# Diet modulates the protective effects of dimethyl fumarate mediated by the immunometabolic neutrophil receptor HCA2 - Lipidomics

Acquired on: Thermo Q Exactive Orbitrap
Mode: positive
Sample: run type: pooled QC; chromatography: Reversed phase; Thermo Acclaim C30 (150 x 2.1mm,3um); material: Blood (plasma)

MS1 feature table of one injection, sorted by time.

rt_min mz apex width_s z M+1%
19.65 906.753 6.5e6 16 1 61
19.65 801.695 4.9e6 13 1 47
19.65 1567.379 4.2e6 11 1 105
19.65 958.784 3.8e6 24 1 44
19.65 1721.455 3.8e6 14 1 109
19.65 1593.395 3.7e6 11 1 104
19.65 1695.440 3.3e6 13 1 108
19.65 839.651 3.2e6 11 1 53
19.65 1619.407 2.2e6 19 1 125
19.65 813.637 1.7e6 11 - -
19.65 1129.684 1.5e6 11 - -
19.65 911.711 1.5e6 11 - -
19.65 1746.458 1.3e6 13 - -
19.65 1771.476 1.2e6 11 1 145
19.65 861.692 1.1e6 16 1 73
19.65 775.680 1.1e6 13 - -
19.65 673.518 8.9e5 19 - -
19.65 711.567 7.0e5 16 - -
19.65 1745.455 6.1e5 24 - -
19.65 984.685 5.2e5 11 - -
19.65 965.797 4.8e5 32 - -
19.69 1726.408 8.8e6 13 1 134
19.69 1624.362 6.2e6 22 1 122
19.69 941.698 6.1e6 14 1 68
19.69 991.713 3.3e6 14 1 75
19.69 1776.421 3.2e6 13 1 127
19.69 1366.422 2.9e6 11 1 53
19.69 1750.406 2.8e6 13 1 121
19.69 962.790 2.6e6 14 1 65
19.69 1365.424 2.2e6 11 - -
19.69 937.724 1.3e6 11 1 86
19.69 1197.678 7.8e5 16 - -
19.69 991.811 5.9e5 11 - -
19.69 1265.662 4.1e5 11 - -
19.74 1752.425 8.4e6 11 1 109
19.74 1828.455 5.5e6 22 1 129
19.74 1001.752 5.1e6 43 1 66
19.74 1802.441 4.5e6 11 1 121
19.74 1824.507 3.0e6 27 - -
19.74 863.690 2.9e6 11 1 75
19.74 1747.473 2.8e6 14 1 118
19.74 1798.490 2.8e6 11 - -
19.74 881.719 2.4e6 11 - -
19.74 545.456 1.3e6 22 1 34
19.74 1043.727 1.1e6 11 - -
19.79 1778.435 8.9e6 14 1 109
19.79 827.712 6.0e6 16 1 57
19.79 891.682 3.8e6 8 1 75
19.79 1697.453 3.0e6 19 1 95
19.79 865.665 2.4e6 11 - -
19.79 1671.438 2.0e6 19 1 94
19.79 892.791 8.8e5 30 - -
19.79 893.799 8.3e5 11 - -
19.83 1728.424 1.2e7 19 1 112
19.83 1723.471 5.0e6 25 1 127
19.83 933.666 5.3e5 19 - -
19.88 917.697 1.1e7 11 1 56
19.88 938.791 6.7e6 11 1 58
19.88 969.713 6.3e6 14 1 50
19.88 1105.685 3.1e6 11 1 58
19.88 571.471 3.1e6 14 1 52
19.88 914.778 2.3e6 17 1 71
19.88 1173.673 1.9e6 16 - -
19.88 986.700 1.1e6 14 - -
19.88 960.685 1.1e6 16 1 48
19.88 862.745 9.1e5 35 - -
19.88 1241.663 7.6e5 16 - -
19.88 617.513 7.3e5 17 - -
19.92 896.678 1.2e7 11 1 74
19.92 780.707 1.1e7 14 1 55
19.92 908.768 1.1e7 30 1 63
19.92 882.753 9.7e6 17 1 56
19.92 1749.487 8.9e6 17 1 117
19.92 754.690 8.6e6 11 1 60
19.92 649.518 5.3e6 27 1 37
19.92 896.651 3.7e6 11 1 63
19.92 785.660 2.2e6 14 1 58
19.92 888.767 2.1e6 14 1 51
19.92 759.646 2.0e6 14 1 40
19.92 1028.776 1.8e6 17 - -
19.92 1027.774 1.7e6 17 - -
19.92 1664.399 1.7e6 14 - -
19.92 913.724 1.6e6 25 - -
19.92 563.502 1.4e6 19 - -
19.92 1690.410 1.2e6 14 1 94
19.92 537.487 1.1e6 17 - -
19.92 887.710 9.8e5 33 - -
19.92 967.809 9.7e5 22 - -
19.92 509.456 9.2e5 14 - -
19.92 864.765 7.4e5 16 - -
19.97 1799.505 1.2e7 14 1 133
19.97 647.502 1.1e7 11 1 34
19.97 930.756 9.3e6 24 1 27
19.97 806.722 8.4e6 16 1 52
19.97 1849.521 5.9e6 14 1 116
19.97 920.674 4.6e6 14 - -
19.97 1773.488 4.4e6 25 1 118
19.97 1875.537 4.3e6 11 1 150
19.97 1019.729 3.2e6 14 1 74
19.97 987.813 1.8e6 19 - -
19.97 871.846 1.7e6 22 - -
19.97 984.798 1.6e6 11 1 51
19.97 871.687 1.5e6 19 - -
19.97 535.471 1.1e6 16 - -
19.97 918.809 1.0e6 30 - -
19.97 1741.424 7.4e5 11 - -
19.97 703.621 6.6e5 14 - -
20.02 832.738 1.2e7 17 1 55
20.02 1854.467 7.2e6 11 1 139
20.02 967.714 5.7e6 11 1 73
20.02 1880.488 5.0e6 11 1 144
20.02 988.806 3.8e6 16 1 59
20.02 920.694 3.4e6 16 - -
20.02 837.695 2.3e6 14 - -
20.02 912.774 2.0e6 25 - -
20.02 1155.702 1.4e6 11 - -
20.02 944.699 1.2e6 19 - -
20.02 1906.503 1.2e6 25 1 107
20.06 1049.897 2.4e6 19 - -
20.06 946.885 2.1e6 16 - -
20.06 811.677 1.4e6 16 1 64
20.06 915.763 1.3e6 11 - -
20.06 1766.443 9.4e5 14 1 134
20.11 1003.771 1.0e7 11 1 75
20.11 863.710 9.9e6 11 1 59
20.11 889.726 7.6e6 8 - -
20.11 1075.915 3.2e6 25 1 69
20.11 561.487 2.3e6 14 1 40
20.11 1742.441 1.9e6 11 - -
20.11 587.503 1.4e6 19 - -
20.15 1833.492 1.2e7 13 - -
20.15 943.709 5.3e6 19 1 63
20.15 1884.511 2.3e6 14 - -
20.15 1131.702 2.0e6 13 - -
20.15 1879.557 1.6e6 13 - -
20.20 1807.475 1.2e7 22 - -
20.20 1801.520 1.1e7 11 1 114
20.20 1653.396 1.0e7 11 - -
20.20 934.784 1.0e7 16 1 77
20.20 1828.541 8.2e6 11 - -
20.20 995.730 3.7e6 11 - -
20.20 964.809 2.4e6 11 1 80
20.20 1854.552 2.1e6 24 - -
20.20 1050.900 1.6e6 19 - -
20.24 467.409 9.5e6 11 - -
20.24 1647.443 6.5e6 11 1 130
20.24 960.799 5.6e6 16 1 53
20.28 829.728 1.0e7 11 1 57
20.38 1757.543 9.6e6 8 - -
20.38 893.702 5.3e6 16 1 53
20.38 939.812 4.8e6 11 - -
20.38 940.805 4.7e6 14 1 63
20.38 914.791 4.2e6 14 - -
20.38 874.865 3.0e6 11 - -
20.42 1829.552 9.5e6 16 1 115
20.42 1834.504 8.3e6 16 1 120
20.42 1859.503 3.4e6 27 1 111
20.42 920.718 3.0e6 19 - -
20.42 1855.566 2.8e6 19 1 103
20.42 916.798 1.7e6 27 - -
20.46 649.519 9.6e6 14 1 46
20.46 945.715 3.9e6 16 - -
20.46 972.732 2.7e6 19 - -
20.46 1690.494 2.5e6 10 - -
20.46 535.472 2.2e6 10 - -
20.46 1081.686 1.6e6 11 - -
20.46 1107.705 1.6e6 10 - -
20.46 509.457 1.5e6 13 - -
20.51 936.800 1.1e7 24 1 71
20.51 782.723 9.7e6 13 1 63
20.51 1005.788 5.4e6 10 1 49
20.51 1720.460 4.7e6 10 1 127
20.51 561.487 4.1e6 13 - -
20.51 813.694 3.2e6 16 - -
20.51 726.698 3.0e6 11 - -
20.51 1694.447 2.7e6 10 1 94
20.56 979.770 8.6e6 32 1 74
20.56 891.742 8.0e6 10 - -
20.56 563.503 6.0e6 13 1 35
20.56 839.710 5.7e6 13 - -
20.56 1772.490 5.1e6 11 - -
20.56 1748.484 4.0e6 11 - -
20.56 537.487 2.6e6 11 - -
20.56 1798.504 2.6e6 11 - -
20.56 653.549 2.5e6 13 - -
20.56 1793.548 2.4e6 10 - -
20.56 1886.529 1.9e6 10 - -
20.56 941.757 1.2e6 11 - -
20.60 1077.930 9.0e6 16 1 86
20.60 651.534 7.2e6 21 1 48
20.60 1051.914 5.9e6 21 1 71
20.60 1767.535 4.3e6 13 1 144
20.60 966.822 4.0e6 13 - -
20.60 997.743 3.5e6 11 - -
20.60 1052.864 1.5e6 10 - -
20.60 590.522 1.4e6 11 - -
20.64 1741.519 1.2e7 8 1 122
20.64 1026.848 8.9e6 13 1 56
20.64 962.815 4.4e6 16 1 57
20.69 1703.506 6.1e6 8 1 155
20.73 1714.581 1.1e7 11 - -
20.73 801.692 7.5e6 16 1 45
20.73 521.457 5.7e6 16 - -
20.73 1834.589 4.4e6 21 - -
20.78 916.809 5.9e6 13 1 54
20.78 495.441 4.6e6 11 - -
20.78 947.726 4.5e6 13 - -
20.82 938.817 1.0e7 19 1 60
20.82 895.719 4.3e6 13 1 48
20.82 973.742 3.2e6 22 - -
20.86 1809.583 1.1e7 16 1 115
20.86 1003.850 8.2e6 22 1 93
20.86 1719.531 7.5e6 27 1 107
20.86 1835.595 4.7e6 13 1 117
20.86 1028.861 3.4e6 24 - -
20.86 1695.528 2.9e6 13 - -
20.91 1814.534 1.2e7 16 1 113
20.91 909.792 8.6e6 11 - -
20.91 1840.551 5.0e6 8 - -
20.91 964.833 4.4e6 11 - -
20.91 1577.329 2.8e6 11 - -
20.91 617.551 1.9e6 11 - -
21.00 940.831 9.8e6 19 1 68
21.00 702.618 8.4e6 11 1 54
21.00 1065.932 3.7e6 14 1 85
21.05 1599.402 9.0e6 11 - -
21.05 885.791 7.2e6 16 - -
21.05 919.828 4.4e6 11 - -
21.05 1812.608 4.0e6 14 1 114
21.05 603.484 3.9e6 19 - -
21.05 847.757 1.9e6 14 - -
21.09 1547.370 9.2e6 8 - -
21.09 897.733 5.1e6 11 - -
21.09 1818.564 4.1e6 16 1 100
21.09 950.749 2.9e6 11 - -
21.09 949.745 2.9e6 13 - -
21.09 903.701 2.7e6 11 - -
21.09 1552.323 2.6e6 16 - -
21.13 1361.187 1.2e7 13 - -
21.13 829.726 1.0e7 11 - -
21.13 1523.368 1.0e7 11 1 106
21.13 975.761 2.4e6 16 - -
21.18 981.868 1.1e7 24 - -
21.18 728.634 1.0e7 8 - -
21.18 959.800 7.7e6 30 1 61
21.18 1581.355 6.5e6 19 - -
21.18 1079.946 4.9e6 30 1 64
21.22 591.535 6.9e6 14 1 44
21.22 261.257 2.6e6 28 - -
21.27 1347.181 1.0e7 11 1 63
21.27 259.242 6.9e6 11 1 26
21.27 895.772 5.9e6 14 1 71
21.27 340.797 5.7e6 11 2 53
21.27 341.047 5.6e6 11 - -
21.27 565.519 2.9e6 11 - -
21.27 2715.329 2.6e6 11 - -
21.27 288.276 2.3e6 28 - -
21.27 258.229 2.1e6 8 - -
21.27 843.742 1.4e6 11 - -
21.32 860.807 5.3e6 11 - -
21.32 869.760 2.8e6 14 1 70
21.32 922.788 2.0e6 14 - -
21.36 1351.204 1.2e7 11 1 101
21.36 782.759 1.2e7 11 1 55
21.36 942.849 1.1e7 14 1 85
21.36 886.822 1.1e7 8 1 72
21.36 537.524 9.2e6 11 - -
21.36 834.792 8.5e6 11 1 64
21.36 1006.884 3.3e6 14 1 90
21.36 968.864 2.7e6 19 1 92
21.41 1327.201 1.2e7 8 - -
21.41 961.818 7.5e6 11 - -
21.41 678.619 5.5e6 11 - -
21.41 305.247 4.2e6 19 - -
21.41 891.777 2.8e6 17 - -
21.41 879.749 2.4e6 11 - -
21.41 912.836 1.6e6 14 - -
21.46 1942.715 1.2e7 14 1 137
21.46 1297.156 7.4e6 8 - -
21.46 1890.688 5.8e6 11 1 141
21.46 1988.785 3.8e6 8 - -
21.46 386.377 1.4e6 22 - -
21.50 287.273 1.2e7 14 - -
21.50 369.327 1.1e7 14 1 29
21.50 2588.361 9.6e6 8 - -
21.50 1315.369 8.0e6 11 - -
21.50 372.360 7.5e6 14 - -
21.50 257.226 7.2e6 14 - -
21.50 273.257 6.4e6 14 - -
21.50 328.796 5.2e6 11 - -
21.50 1317.375 4.4e6 11 - -
21.50 285.257 3.1e6 17 - -
21.50 327.304 2.7e6 28 - -
21.50 2593.312 1.6e6 11 - -
21.55 1859.721 1.1e7 11 1 132
21.55 313.288 5.6e6 14 1 33
21.55 329.047 4.1e6 11 - -
21.55 674.582 3.9e6 11 - -
21.55 271.241 1.2e6 25 - -
21.59 944.863 9.4e6 14 1 80
21.59 1043.952 9.3e6 11 1 83
21.59 866.817 7.4e6 14 1 70
21.59 893.836 6.4e6 14 - -
21.59 563.540 5.3e6 28 - -
21.59 2015.814 3.9e6 14 1 129
21.59 724.607 3.2e6 19 - -
21.59 856.812 2.4e6 17 - -
21.59 923.800 1.7e6 25 - -
21.64 836.806 1.2e7 11 1 73
21.64 537.524 1.0e7 11 1 35
21.64 589.555 9.5e6 14 1 44
21.64 1372.188 6.9e6 11 1 109
21.64 1994.750 6.2e6 8 1 146
21.64 1977.801 5.3e6 17 1 173
21.64 1951.784 5.0e6 17 1 155
21.64 893.793 4.1e6 19 1 65
21.64 1031.950 3.9e6 17 - -
21.64 592.574 3.9e6 11 - -
21.64 841.761 3.7e6 11 - -
21.64 1926.772 3.4e6 11 1 92
21.64 2005.822 2.2e6 11 - -
21.64 845.794 1.3e6 11 - -
21.64 2621.346 9.0e5 11 - -
21.69 685.589 1.1e7 11 1 47
21.69 1334.174 1.1e7 11 1 95
21.69 914.854 1.0e7 11 1 71
21.69 1309.163 8.7e6 11 - -
21.69 970.880 8.7e6 14 1 64
21.69 1279.198 8.2e6 14 1 57
21.69 867.778 7.5e6 14 1 54
21.69 654.619 6.3e6 11 - -
21.69 633.581 5.5e6 11 - -
21.69 815.745 5.2e6 11 - -
21.69 919.808 3.1e6 11 - -
21.69 1946.745 3.0e6 11 - -
21.69 1008.896 2.8e6 14 - -
21.69 938.855 2.5e6 22 - -
21.69 1287.172 1.4e6 17 - -
21.69 1006.938 1.4e6 11 - -
21.69 1081.961 1.3e6 14 - -
21.73 885.788 6.3e6 11 - -
21.73 607.566 5.6e6 14 - -
21.73 940.869 3.9e6 17 1 61
21.73 1359.256 3.2e6 11 - -
21.73 659.598 2.6e6 17 - -
21.73 1129.012 2.3e6 11 - -
21.73 661.613 2.0e6 11 - -
21.73 966.885 1.8e6 22 - -
21.73 1046.970 1.3e6 17 - -
21.73 996.892 1.3e6 14 - -
21.73 945.822 1.1e6 14 - -
21.78 946.879 8.2e6 20 1 63
21.78 989.850 4.8e6 14 1 60
21.83 1316.294 9.2e6 9 1 77
21.83 1340.284 9.0e6 14 - -
21.83 920.863 7.2e6 14 1 64
21.83 894.848 4.4e6 14 1 64
21.83 643.601 3.2e6 9 - -
21.83 1968.817 3.1e6 14 - -
21.83 858.827 2.3e6 11 - -
21.83 679.626 2.1e6 11 - -
21.83 832.812 1.7e6 14 - -
21.87 591.571 1.1e7 11 - -
21.87 1346.248 1.1e7 20 1 53
21.87 674.671 1.0e7 11 - -
21.87 651.607 6.3e6 20 1 38
21.87 287.273 6.1e6 14 - -
21.87 972.894 5.4e6 17 1 88
21.87 942.884 4.3e6 23 - -
21.87 257.226 4.2e6 17 - -
21.87 273.257 3.8e6 17 - -
21.87 869.792 3.8e6 17 1 65
21.87 313.288 3.0e6 11 - -
21.87 1995.846 1.5e6 8 - -
21.87 1023.966 1.5e6 14 - -
21.87 900.846 1.4e6 20 - -
21.92 1955.810 1.1e7 14 1 145
21.92 1299.254 8.7e6 11 - -
21.92 838.821 8.3e6 11 1 58
21.92 617.586 7.3e6 14 1 51
21.92 737.695 4.9e6 11 1 75
21.92 921.824 3.1e6 17 1 46
21.92 1942.802 2.3e6 22 - -
21.92 2600.375 2.0e6 11 - -
21.92 998.912 1.9e6 17 1 59
21.92 663.454 1.3e6 80 1 41
21.92 873.828 1.3e6 11 - -
21.92 549.487 1.0e6 28 - -
21.92 872.843 7.5e5 11 - -
21.97 1306.222 1.1e7 17 - -
21.97 993.938 7.8e6 11 1 89
21.97 647.573 7.0e6 14 1 41
21.97 1929.795 5.7e6 17 1 155
21.97 895.808 4.7e6 14 1 57
21.97 1341.293 4.0e6 20 1 43
21.97 746.680 3.6e6 8 - -
21.97 2575.370 2.9e6 8 - -
21.97 843.777 2.4e6 11 1 83
21.97 872.771 2.1e6 53 - -
21.97 1916.792 2.1e6 20 - -
